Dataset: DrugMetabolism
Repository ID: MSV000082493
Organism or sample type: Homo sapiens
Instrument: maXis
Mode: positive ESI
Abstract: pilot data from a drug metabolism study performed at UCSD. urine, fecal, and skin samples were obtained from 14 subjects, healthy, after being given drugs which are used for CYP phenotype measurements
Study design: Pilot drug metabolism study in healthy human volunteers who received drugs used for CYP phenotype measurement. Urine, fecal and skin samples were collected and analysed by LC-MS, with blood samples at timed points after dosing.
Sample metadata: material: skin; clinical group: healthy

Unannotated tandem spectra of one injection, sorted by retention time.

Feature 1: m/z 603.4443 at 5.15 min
mz = [85.0967,139.1101,213.2129,241.1868,269.2344,291.2009,361.2451,365.1349,366.1403,583.3834,599.3938,600.4073,601.3993,603.4432]
intensity = [1,1,1,1,1,1,1,1,1,1,1,4,3,100]

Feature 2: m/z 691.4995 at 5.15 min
mz = [337.1033,365.1499,396.3686,461.3035,491.3344,505.3335,510.4188,671.5058,687.4240,688.4620,689.3430,689.3818,689.4565,691.4952]
intensity = [3,1,1,1,1,1,3,1,1,4,1,2,4,100]

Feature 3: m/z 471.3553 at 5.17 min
mz = [133.0947,143.0664,143.1012,246.1572,263.2347,371.2020,383.3316,407.3360,425.3401,426.3441,453.3363,454.3382,455.3484,469.3397]
intensity = [10,8,11,8,9,7,21,8,19,15,100,31,11,16]

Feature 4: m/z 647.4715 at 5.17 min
mz = [193.1125,195.0941,241.1943,321.2476,337.1058,338.1017,421.3447,638.8917,643.4417,644.4256,644.4616,645.3939,645.4443,647.4695]
intensity = [1,1,1,2,27,1,1,1,1,2,2,6,5,100]

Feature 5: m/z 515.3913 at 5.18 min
mz = [89.0556,123.1126,149.0562,257.2268,322.7756,392.3483,455.3206,477.4253,508.3402,512.3206,512.3612,512.3992,513.3701,515.3904]
intensity = [1,1,1,1,1,1,1,1,1,2,2,1,5,100]

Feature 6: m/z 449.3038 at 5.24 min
mz = [97.0943,186.9477,221.1149,235.1626,239.1469,267.1016,290.1121,369.3015,411.3644,429.3653,431.3510,446.3850,447.3316,449.3058]
intensity = [4,3,5,4,7,4,3,20,4,3,6,3,4,100]

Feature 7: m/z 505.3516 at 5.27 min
mz = [89.0681,125.0457,209.1196,229.1413,235.1745,267.1744,284.1623,433.2262,441.3351,502.3217,502.3763,503.3228,503.4005,505.3527]
intensity = [2,1,2,1,2,2,1,2,2,2,6,2,3,100]

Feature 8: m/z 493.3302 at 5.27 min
mz = [99.0954,129.0490,177.1124,184.1140,237.1859,381.3645,413.3220,414.3257,441.2079,449.2980,491.2431,491.3231,491.3749,493.3257]
intensity = [6,5,6,6,6,6,25,10,9,14,7,14,12,100]

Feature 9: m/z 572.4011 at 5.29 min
mz = [117.0869,133.0812,157.0996,175.1297,215.1421,244.1638,277.1769,277.2220,371.2216,393.3503,563.3813,569.4016,569.8521,570.4042]
intensity = [22,9,14,18,16,7,8,8,7,8,12,100,10,73]

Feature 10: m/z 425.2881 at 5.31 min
mz = [89.0399,121.0949,161.0916,177.1239,180.9833,195.1711,217.1907,237.0614,317.1358,323.0789,367.1822,407.3425,423.3374,425.2870]
intensity = [1,1,1,1,2,1,1,1,1,1,1,1,1,100]

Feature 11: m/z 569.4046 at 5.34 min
mz = [107.0684,115.0759,135.1250,167.1092,214.1493,243.1600,261.1650,329.1958,485.4222,553.4626,567.2861,567.3260,567.3975,569.4028]
intensity = [5,6,5,6,6,5,5,8,6,5,8,11,9,100]

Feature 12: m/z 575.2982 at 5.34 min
mz = [117.0841,261.1056,262.9961,263.2328,337.1033,365.1371,377.2008,413.3732,449.1914,481.3867,572.3713,573.3810,573.4273,573.6914]
intensity = [34,28,43,33,84,25,23,25,24,21,34,100,77,23]

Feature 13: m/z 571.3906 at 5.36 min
mz = [81.0233,180.1155,185.1126,187.1101,214.1392,269.1454,277.2116,337.1053,384.3738,389.2671,535.3914,544.0614,568.3842,569.4016]
intensity = [7,5,15,5,7,5,5,14,5,5,5,5,10,100]

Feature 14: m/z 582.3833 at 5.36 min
mz = [90.0584,111.0766,118.0902,175.0892,177.1073,265.1401,267.1224,267.1583,289.2318,483.3664,563.4333,579.3889,579.4504,582.3849]
intensity = [10,8,8,10,11,11,11,9,10,8,10,14,13,100]

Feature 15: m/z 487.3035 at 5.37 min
mz = [123.0361,147.0449,213.1133,313.2639,331.3076,443.3057,443.3699,452.4648,466.3905,467.3969,484.3942,485.3445,485.3784,487.3029]
intensity = [12,9,9,10,10,12,9,9,20,10,9,47,83,100]

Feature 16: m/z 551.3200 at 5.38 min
mz = [177.1087,207.0988,215.1564,309.0788,449.2482,450.2503,471.4076,475.3270,477.2518,495.2591,509.3402,549.3091,549.3779,551.3203]
intensity = [2,1,1,2,4,1,2,2,3,2,1,5,7,100]

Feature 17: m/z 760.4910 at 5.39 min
mz = [117.0863,235.1750,254.1346,283.2680,337.1096,417.2384,445.3267,757.4117,757.5121,758.4100,758.4506,758.5519,758.9175,760.4871]
intensity = [9,8,10,9,14,10,9,8,16,14,10,8,18,100]

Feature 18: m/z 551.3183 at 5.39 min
mz = [89.0528,133.0846,179.1014,265.2513,381.2682,450.2778,451.2831,477.2390,495.2468,511.3485,547.9173,549.3087,549.3683,551.3195]
intensity = [1,1,1,1,1,1,1,2,2,1,1,5,9,100]

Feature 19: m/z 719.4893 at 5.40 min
mz = [177.1140,217.1078,221.1459,364.2166,605.6608,715.3973,715.4643,715.5175,716.4612,716.9634,717.3572,717.4641,717.9812,719.4893]
intensity = [4,5,7,4,4,5,5,5,65,76,5,43,4,100]

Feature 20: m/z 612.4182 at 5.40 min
mz = [172.1159,209.0552,283.2642,317.1521,411.3636,609.3329,609.4323,609.8423,609.8824,610.3438,610.4399,610.5711,610.8941,612.4137]
intensity = [7,6,11,5,24,9,12,5,6,9,6,7,5,100]

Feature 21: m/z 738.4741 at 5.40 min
mz = [109.0974,177.1158,265.1681,337.0999,338.1147,423.3089,556.4556,653.4476,735.4619,735.5256,735.9973,736.4624,736.5172,738.4722]
intensity = [7,5,7,5,8,4,6,4,18,38,8,11,21,100]

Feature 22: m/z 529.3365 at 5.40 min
mz = [220.0922,233.1131,251.0569,301.1569,321.2415,325.1390,381.1941,508.3998,508.4445,509.4113,526.3888,526.4331,527.3318,527.3900]
intensity = [23,28,77,23,23,44,72,100,25,30,38,24,20,51]

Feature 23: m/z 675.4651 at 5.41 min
mz = [167.1083,243.9139,337.1028,339.1106,365.1350,412.3680,466.3514,477.2809,672.4366,672.9334,673.4381,673.4840,673.9414,675.4647]
intensity = [5,8,22,5,50,6,6,6,26,20,29,19,8,100]

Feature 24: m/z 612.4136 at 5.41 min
mz = [151.1089,195.0977,244.1641,311.3050,317.1686,455.3219,608.8989,609.3308,609.4040,609.4686,609.9121,610.3427,610.4537,612.4114]
intensity = [5,4,5,5,5,4,5,6,12,4,5,5,7,100]

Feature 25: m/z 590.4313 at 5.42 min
mz = [108.0790,117.0893,137.1049,166.1245,175.1296,204.1549,215.1653,233.1737,233.2287,393.3550,411.3589,429.3714,587.4131,588.4202]
intensity = [27,26,26,12,31,14,12,22,11,12,31,17,100,60]

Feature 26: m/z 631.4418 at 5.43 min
mz = [253.1824,333.1656,335.2382,336.2210,337.2299,375.2079,447.3144,627.9094,628.4058,628.4640,628.9125,629.4388,629.9023,631.4429]
intensity = [3,3,3,3,5,2,3,3,17,5,11,28,4,100]

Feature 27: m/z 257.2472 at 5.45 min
mz = [75.0376,81.0622,83.0430,84.0844,85.0917,86.0984,89.0562,103.0729,109.0978,149.1321,153.1270,182.1618,239.1613,257.2472]
intensity = [7,5,8,8,11,13,12,12,12,5,5,5,6,100]

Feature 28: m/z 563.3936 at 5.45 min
mz = [124.0475,165.0849,207.0980,207.1333,208.1348,249.1468,251.1241,267.1570,268.1589,298.1390,560.3573,560.4168,561.3771,563.3911]
intensity = [9,13,19,100,14,10,27,40,12,26,10,28,23,77]

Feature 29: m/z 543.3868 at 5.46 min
mz = [167.0652,190.0414,191.0657,205.1334,215.1290,301.2156,337.1004,482.3199,485.3742,523.3865,524.3616,540.3907,541.3957,543.3873]
intensity = [3,6,3,3,3,3,4,3,5,3,4,11,10,100]

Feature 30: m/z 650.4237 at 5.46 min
mz = [89.0546,207.0960,337.1049,338.1059,339.1162,349.1947,527.3854,647.3414,647.4683,647.9509,648.3463,648.4708,650.4216]
intensity = [2,2,100,15,3,3,3,83,66,3,30,33,36]

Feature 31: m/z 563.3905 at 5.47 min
mz = [165.0852,207.0967,207.1346,208.1394,249.1434,251.1262,266.1518,267.1559,298.1393,409.2617,560.3679,560.4236,561.4151,563.3934]
intensity = [16,16,100,14,18,20,19,34,44,10,10,50,12,64]

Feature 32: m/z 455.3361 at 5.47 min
mz = [121.0987,163.1122,306.0242,334.3157,353.2896,421.3456,423.3679,437.3398,438.3446,439.3495,440.3511,452.3105,453.3389,455.3350]
intensity = [2,2,2,2,2,2,2,14,3,3,2,2,10,100]

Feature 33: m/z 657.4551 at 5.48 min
mz = [132.0906,178.1199,261.1060,337.1030,389.7732,469.3706,489.3590,612.4141,653.9439,654.4480,655.3711,655.4136,655.4576,657.4532]
intensity = [1,1,1,1,1,1,1,1,1,3,1,2,3,100]

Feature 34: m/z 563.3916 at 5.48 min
mz = [124.0481,165.0858,207.0995,207.1357,208.1383,249.1451,251.1236,252.1272,266.1501,267.1539,298.1388,560.4246,561.4219,563.3877]
intensity = [6,10,16,100,15,12,20,6,19,26,27,33,12,38]

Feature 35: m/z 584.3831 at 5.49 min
mz = [85.0941,110.0662,177.1123,188.1065,225.1257,232.1307,265.1610,287.2306,400.7198,581.4071,581.9086,582.3713,582.4315,584.3815]
intensity = [4,3,3,3,3,3,3,4,4,6,3,4,3,100]

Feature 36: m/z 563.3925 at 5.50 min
mz = [207.1003,207.1339,208.1386,247.2455,249.1415,251.1227,265.2521,266.1465,267.1570,283.2675,298.1392,560.4140,561.3738,563.3920]
intensity = [12,100,13,8,13,13,32,13,23,14,30,17,11,63]

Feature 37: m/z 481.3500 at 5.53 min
mz = [99.0797,171.0995,189.1104,252.1434,423.3057,439.3262,445.3328,464.3745,464.4027,478.3655,479.2752,479.3653,479.4103,481.3496]
intensity = [1,1,3,1,1,2,1,1,1,5,1,3,2,100]

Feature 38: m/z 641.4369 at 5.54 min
mz = [81.0263,108.0829,115.0718,215.1456,277.1044,325.2027,337.1116,630.4395,638.4463,638.4921,638.6083,638.9606,639.4441,641.4363]
intensity = [2,2,3,5,3,7,5,3,2,3,4,3,7,100]

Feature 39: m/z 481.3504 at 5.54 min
mz = [144.0777,154.1162,189.1121,222.1109,233.0789,280.2163,311.2376,421.2468,443.3569,461.4142,478.3452,479.2742,479.3341,481.3509]
intensity = [5,8,6,5,6,5,6,5,7,5,10,5,10,100]

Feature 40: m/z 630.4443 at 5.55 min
mz = [81.0236,115.0707,117.0867,157.1077,175.1300,186.1218,215.1437,233.1734,244.1621,273.1855,302.2068,425.3815,621.4174,627.4498]
intensity = [24,26,100,35,69,91,70,28,40,50,26,26,25,48]

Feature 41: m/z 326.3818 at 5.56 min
mz = [97.0936,139.9830,145.0510,184.2011,186.2214,235.8955,248.2378,265.0021,294.6790,295.1648,307.1416,310.9348,324.1552,326.3785]
intensity = [1,1,1,1,4,1,1,1,1,1,1,1,1,100]

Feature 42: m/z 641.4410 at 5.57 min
mz = [101.0918,157.1210,277.1072,298.2080,325.1983,337.1075,407.3026,638.4376,638.4974,639.3734,639.4423,639.5078,639.8903,641.4362]
intensity = [5,3,5,3,13,8,3,4,3,3,5,6,4,100]

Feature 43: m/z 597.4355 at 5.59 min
mz = [208.1324,233.0768,275.1949,280.2456,311.3009,313.2501,341.1860,353.2293,580.4518,594.3415,595.3477,595.4171,595.4755,597.4308]
intensity = [3,5,3,3,3,3,4,4,3,7,48,8,5,100]

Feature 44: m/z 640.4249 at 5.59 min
mz = [150.0525,283.2631,325.2010,337.1013,338.1063,431.3169,487.3930,637.3336,637.3801,637.4342,637.5056,638.3303,638.4949,640.4243]
intensity = [7,6,13,9,6,6,6,7,10,12,17,9,7,100]

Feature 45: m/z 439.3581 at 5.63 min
mz = [81.0663,123.1124,133.0997,149.0948,175.1513,191.1761,192.0299,231.1758,269.2276,357.2733,421.3483,422.3618,437.3452,439.3611]
intensity = [8,11,10,14,9,9,8,11,8,9,23,9,16,100]

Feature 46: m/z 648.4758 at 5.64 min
mz = [81.0251,99.0760,108.0819,117.0857,137.1036,175.1252,204.1514,233.1758,262.7122,337.1046,338.1098,366.1881,425.3265,645.4645]
intensity = [3,2,7,7,6,4,4,12,2,100,16,2,3,5]

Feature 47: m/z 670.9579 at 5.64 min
mz = [186.1344,281.2455,331.2274,365.1293,407.2047,618.2896,667.3784,667.4683,667.5348,667.7951,668.1391,668.4553,668.5076,670.9575]
intensity = [7,7,8,9,8,6,7,11,13,14,14,10,26,100]

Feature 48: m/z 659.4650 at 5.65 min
mz = [99.0775,117.0875,157.0995,157.1221,175.1293,186.1226,215.1447,244.1672,273.1866,447.2986,469.3521,656.4801,657.4843,659.4628]
intensity = [30,57,41,31,43,61,57,38,43,24,36,26,100,39]

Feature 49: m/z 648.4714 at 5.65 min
mz = [99.0772,101.0933,108.0839,117.0879,137.1029,166.1275,175.1323,186.1197,233.1734,262.1997,337.1051,338.1090,645.4389,645.4910]
intensity = [5,4,7,23,10,6,11,3,5,4,100,12,7,4]

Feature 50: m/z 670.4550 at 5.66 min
mz = [244.1620,303.2770,325.1964,389.2524,448.2843,667.4262,667.4578,667.5023,667.7756,667.9832,668.1177,668.4658,668.5167,670.4562]
intensity = [4,2,3,3,2,6,5,8,5,3,2,8,3,100]

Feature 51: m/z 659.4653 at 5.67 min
mz = [101.0922,117.0876,157.1016,175.1291,176.1359,186.1226,215.1430,233.1737,244.1658,389.2537,565.3890,656.4802,657.4233,657.4882]
intensity = [34,32,54,43,25,82,100,40,26,29,24,35,25,82]

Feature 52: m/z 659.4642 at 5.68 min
mz = [115.0716,117.0871,175.1339,186.1219,215.1446,233.1750,244.1619,273.1870,302.2128,389.2485,447.2897,505.3417,561.3557,657.4944]
intensity = [28,98,42,76,86,29,60,43,24,38,42,47,23,100]

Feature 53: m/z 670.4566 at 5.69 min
mz = [233.1731,311.2945,325.2028,505.3225,563.3763,579.3301,659.4705,667.4534,667.5034,667.7862,667.9562,668.1160,668.4672,670.4552]
intensity = [2,2,2,3,2,2,4,18,11,10,3,6,9,100]

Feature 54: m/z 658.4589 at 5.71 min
mz = [115.0727,117.0849,157.0995,175.1323,185.1164,186.1210,214.1384,387.2320,389.2546,447.2807,621.4127,655.4534,655.9303,656.4484]
intensity = [46,32,46,100,71,39,40,35,48,30,34,48,45,68]

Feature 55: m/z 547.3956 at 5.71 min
mz = [111.1168,177.1148,191.1433,207.0984,251.1598,282.1446,293.2153,298.3450,337.1023,338.2304,411.3661,426.0815,544.4084,545.4145]
intensity = [17,17,29,100,26,75,17,21,16,16,25,17,16,33]

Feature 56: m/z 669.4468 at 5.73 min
mz = [227.1243,397.2247,415.2317,483.3689,484.3762,653.4594,666.4437,666.9705,667.0744,667.4120,667.4623,667.5078,667.7845,669.4520]
intensity = [31,35,34,33,12,19,19,11,22,13,54,61,68,100]

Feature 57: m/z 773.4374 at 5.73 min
mz = [186.1230,335.1911,337.1031,338.1140,459.3243,460.3293,461.3231,467.3134,769.4818,769.5398,770.6753,771.4839,771.5353,771.5792]
intensity = [5,4,28,6,100,34,4,5,4,5,6,6,8,5]

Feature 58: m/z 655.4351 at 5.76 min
mz = [108.0788,117.0854,175.1308,186.1206,217.0989,244.1634,337.1051,338.1083,339.1122,485.3611,652.4201,653.4281,653.4590,655.4293]
intensity = [12,13,27,21,14,11,82,75,11,11,14,16,14,100]

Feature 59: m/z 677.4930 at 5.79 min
mz = [99.0730,108.0815,117.0873,137.1034,166.1254,175.1317,176.1371,204.1548,233.1722,291.2143,337.1025,365.1352,366.1422,675.4564]
intensity = [11,45,26,29,15,58,11,17,38,20,51,100,12,23]

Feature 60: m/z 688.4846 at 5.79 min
mz = [115.0700,117.0865,175.1315,186.1200,215.1438,233.1732,244.1662,273.1870,447.2956,505.3371,563.3726,685.4485,686.4505,686.9503]
intensity = [15,31,31,36,38,29,21,19,19,27,18,20,100,74]
